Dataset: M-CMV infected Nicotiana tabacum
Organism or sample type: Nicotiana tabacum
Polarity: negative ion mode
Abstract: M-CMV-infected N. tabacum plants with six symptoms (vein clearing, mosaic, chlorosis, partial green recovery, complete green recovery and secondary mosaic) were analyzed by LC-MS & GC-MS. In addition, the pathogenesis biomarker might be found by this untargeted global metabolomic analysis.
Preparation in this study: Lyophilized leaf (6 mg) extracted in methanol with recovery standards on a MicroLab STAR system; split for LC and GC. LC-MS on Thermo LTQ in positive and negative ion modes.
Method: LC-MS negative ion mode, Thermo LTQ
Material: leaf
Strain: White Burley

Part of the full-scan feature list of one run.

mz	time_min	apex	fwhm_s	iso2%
557.3	5.56	2.9e3	3	-
678.7	5.56	2.2e3	10	-
733.6	5.56	1.9e3	7	-
851.6	5.56	1.9e3	6	-
592.0	5.56	1.8e3	2	-
383.6	5.56	1.5e3	4	-
640.7	5.56	1.1e3	3	-
362.5	5.56	9.9e2	3	-
310.6	5.56	9.8e2	5	-
741.8	5.57	4.9e3	4	-
425.5	5.57	2.7e3	3	-
852.5	5.57	2.6e3	7	-
838.5	5.57	2.3e3	7	-
651.2	5.57	2.1e3	3	-
904.3	5.57	1.6e3	7	-
737.6	5.57	1.6e3	5	-
925.3	5.57	1.5e3	6	-
552.7	5.57	1.4e3	3	-
946.5	5.57	1.3e3	3	-
533.8	5.57	4.7e3	3	-
435.3	5.57	2.4e3	2	-
239.2	5.57	2.1e3	8	-
384.8	5.57	1.2e3	9	-
817.6	5.58	5.6e3	10	-
885.4	5.58	5.1e3	4	-
368.6	5.58	2.1e3	4	-
527.5	5.58	1.5e3	2	-
493.5	5.58	1.3e3	18	-
619.5	5.58	1.3e3	5	-
598.3	5.58	1.1e3	3	-
580.5	5.58	1.1e3	3	-
326.6	5.59	3.5e3	3	-
420.6	5.59	3.0e3	16	-
355.3	5.59	2.8e3	5	-
949.6	5.59	2.3e3	2	-
848.2	5.59	2.3e3	2	-
729.8	5.59	2.2e3	3	-
888.8	5.59	2.0e3	5	-
674.8	5.59	2.0e3	1	-
132.2	5.59	1.9e3	10	-
687.5	5.59	1.7e3	4	-
798.7	5.59	1.6e3	9	-
395.0	5.59	1.6e3	3	-
907.2	5.59	1.5e3	2	-
611.6	5.59	1.4e3	4	-
824.6	5.59	1.4e3	4	-
956.8	5.59	1.3e3	2	-
212.3	5.59	1.2e3	4	-
835.7	5.60	3.4e3	11	-
727.7	5.60	3.1e3	5	-
726.8	5.60	2.6e3	16	-
354.9	5.60	2.4e3	5	-
539.6	5.60	2.2e3	8	-
551.6	5.60	1.8e3	5	-
169.1	5.60	1.3e3	20	-
175.1	5.60	1.3e3	8	-
327.4	5.60	5.8e3	4	-
613.2	5.60	5.0e3	2	-
406.6	5.60	4.1e3	19	-
865.5	5.60	2.7e3	2	-
627.5	5.60	2.7e3	1	-
684.7	5.60	2.6e3	5	-
144.3	5.60	2.6e3	18	-
683.8	5.60	2.0e3	2	-
391.2	5.60	1.9e3	2	-
702.8	5.60	1.6e3	9	-
781.7	5.60	1.3e3	3	-
465.6	5.60	1.1e3	3	-
367.5	5.61	4.2e3	5	-
810.6	5.61	3.5e3	9	-
735.8	5.61	2.9e3	2	-
356.8	5.61	2.3e3	4	-
523.4	5.61	1.9e3	4	-
174.0	5.61	9.0e2	5	-
695.5	5.62	3.8e3	3	-
770.9	5.62	2.6e3	6	-
787.7	5.62	2.5e3	10	-
700.7	5.62	2.2e3	5	-
708.7	5.62	1.6e3	5	-
693.6	5.62	1.1e3	3	-
92.0	5.63	5.9e3	6	-
396.8	5.63	5.1e3	6	-
119.0	5.63	4.6e3	96	-
732.7	5.63	3.4e3	10	-
457.6	5.63	2.0e3	3	-
800.7	5.63	1.7e3	4	-
730.7	5.63	1.5e3	3	-
848.6	5.63	1.5e3	6	-
853.6	5.64	3.3e3	14	-
263.4	5.64	3.1e3	5	-
371.4	5.64	2.4e3	10	-
545.5	5.64	1.5e3	5	-
822.4	5.64	1.2e3	3	-
552.5	5.64	1.1e3	3	-
301.5	5.64	4.2e3	3	-
515.5	5.64	4.2e3	3	-
389.1	5.64	4.1e3	10	-
781.2	5.64	2.8e3	12	-
808.5	5.64	2.3e3	2	-
300.5	5.64	1.9e3	8	-
